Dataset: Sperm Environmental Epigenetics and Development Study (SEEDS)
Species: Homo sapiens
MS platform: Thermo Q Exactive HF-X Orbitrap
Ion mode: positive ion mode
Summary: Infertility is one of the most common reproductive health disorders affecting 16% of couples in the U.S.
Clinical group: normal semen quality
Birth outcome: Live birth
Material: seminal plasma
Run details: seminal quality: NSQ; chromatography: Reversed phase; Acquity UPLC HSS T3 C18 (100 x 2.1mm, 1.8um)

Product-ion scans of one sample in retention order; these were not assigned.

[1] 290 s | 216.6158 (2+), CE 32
mass/charge|rel. int.
102.055|100
84.044|85
181.061|81
88.039|44
202.964|38
157.061|34
110.072|34
172.060|31
154.050|31
86.096|30
98.024|29
85.029|23
139.050|23
186.969|21
203.016|19
136.075|16
136.040|16
199.072|13
189.023|13
153.066|13
99.081|12
133.061|12

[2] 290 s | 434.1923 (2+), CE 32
mass/charge|rel. int.
110.071|100
129.102|100
70.065|81
86.096|78
84.081|76
201.124|55
202.126|44
420.237|39
84.044|32
205.082|26
411.729|24
206.084|23
240.135|23
425.727|20
230.124|19
183.114|18
420.738|18
195.112|17
425.209|16
367.682|16
412.699|16
229.117|15

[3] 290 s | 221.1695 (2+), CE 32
mass/charge|rel. int.
116.071|100
197.103|89
214.130|83
70.065|65
221.170|54
258.170|34
102.091|32
86.096|26
123.116|21
299.221|20
104.107|12
58.065|11
327.213|9
155.082|9
138.067|8
302.196|8
62.060|7
302.794|6
84.080|5
172.106|5
115.087|5
203.117|5

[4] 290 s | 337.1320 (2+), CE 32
mass/charge|rel. int.
130.065|100
253.093|52
120.066|49
74.060|32
368.120|30
110.071|27
102.055|20
263.606|13
225.098|12
236.066|10
350.110|9
56.050|8
235.082|8
131.068|7
206.093|7
159.093|5
170.060|5
186.091|5
291.620|5
526.199|5
254.096|5
136.087|5

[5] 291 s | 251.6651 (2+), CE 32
mass/charge|rel. int.
138.053|100
154.084|66
152.071|5
139.057|4
155.087|3
62.780|2
62.787|2
86.096|2
92.047|2
302.805|2
138.017|1

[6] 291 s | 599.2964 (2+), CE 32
mass/charge|rel. int.
599.298|100
186.124|63
110.071|38
214.119|24
984.478|16
141.102|12
169.097|12
590.788|10
127.087|10
590.295|10
885.410|9
492.740|8
546.775|8
547.276|7
243.109|7
985.470|7
756.365|6
225.098|5
955.495|5
201.124|5
229.119|5
313.188|4

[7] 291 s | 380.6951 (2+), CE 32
mass/charge|rel. int.
72.081|100
129.102|61
226.118|27
70.029|25
240.134|18
239.150|18
145.061|16
173.056|14
84.081|14
472.242|12
361.207|12
118.086|12
489.265|11
101.071|11
471.255|10
355.161|10
110.072|9
244.130|9
127.050|8
272.123|7
372.187|7
84.044|7

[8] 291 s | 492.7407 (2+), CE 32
mass/charge|rel. int.
492.741|100
110.071|76
72.081|41
426.222|20
483.736|18
201.123|15
440.219|14
229.119|11
742.372|10
378.686|9
484.238|9
449.225|8
426.724|7
243.108|7
440.721|6
714.380|5
102.055|5
225.098|5
239.152|4
164.118|4
183.113|4
514.261|4

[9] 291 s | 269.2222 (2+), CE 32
mass/charge|rel. int.
81.070|100
269.222|86
99.080|83
112.112|76
210.053|50
260.711|37
84.081|35
260.216|34
202.666|31
58.065|27
421.355|25
251.704|25
211.181|23
182.057|22
98.096|21
293.224|20
129.138|19
221.153|16
210.673|13
82.073|12
202.161|10
409.302|9

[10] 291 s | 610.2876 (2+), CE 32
mass/charge|rel. int.
610.289|100
186.124|10
110.071|9
557.766|8
543.768|7
601.777|6
489.237|5
558.266|5
214.118|4
601.286|4
566.773|4
544.270|3
498.243|3
602.269|2
141.102|2
169.097|2
265.091|2
475.240|2
489.739|2
464.217|2
127.086|1
567.273|1

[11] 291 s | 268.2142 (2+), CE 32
mass/charge|rel. int.
81.070|100
99.080|84
268.215|68
112.112|64
201.659|40
210.172|32
84.081|30
419.338|27
259.703|21
129.139|20
291.205|19
58.065|18
219.139|17
98.096|17
250.696|13
259.210|13
141.103|9
202.161|8
210.053|8
345.254|8
210.674|7
169.098|6

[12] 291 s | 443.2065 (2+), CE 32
mass/charge|rel. int.
110.071|100
443.207|97
434.201|34
390.685|21
376.688|19
367.682|16
183.113|14
434.702|13
643.305|11
102.055|10
201.123|9
84.044|9
399.690|8
378.685|8
72.081|7
425.198|7
615.312|7
391.185|6
368.187|6
225.098|6
385.220|6
112.087|6
